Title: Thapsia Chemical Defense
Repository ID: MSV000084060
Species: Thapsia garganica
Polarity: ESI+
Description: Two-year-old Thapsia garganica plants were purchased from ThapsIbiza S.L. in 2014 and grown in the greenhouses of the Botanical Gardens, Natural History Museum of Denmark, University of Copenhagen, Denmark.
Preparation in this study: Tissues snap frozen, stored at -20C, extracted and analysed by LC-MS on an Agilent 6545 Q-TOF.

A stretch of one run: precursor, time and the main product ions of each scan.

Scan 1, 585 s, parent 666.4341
60.0428 246
88.0744 999
88.1022 79
102.0902 167
336.9282 152
362.9258 165
562.3571 88
571.2661 49
631.0167 93
666.4390 523

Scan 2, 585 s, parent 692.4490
60.0441 350
102.0910 970
102.1400 49
186.2208 242
251.9422 161
420.8782 492
556.9794 161
624.3335 999
626.0925 107
651.3960 168

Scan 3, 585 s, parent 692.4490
60.0437 768
102.0911 999
294.9365 173
341.0178 109
353.6544 112
420.8826 359
452.2253 255
624.3010 174
624.3378 222
629.3859 109

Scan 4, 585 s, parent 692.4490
60.0437 158
90.9749 509
204.0266 56
226.9487 999
226.9928 57
242.2855 78
243.1356 80
290.1660 608
290.2323 62
624.3387 390

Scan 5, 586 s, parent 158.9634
66.8543 99
90.9752 999
91.0128 36

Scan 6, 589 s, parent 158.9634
59.0599 210
90.9761 999
91.0089 23

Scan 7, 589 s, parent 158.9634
43.0169 999
64.9754 773
65.0103 66
65.0329 27
81.8999 277
81.9123 65
100.0378 256
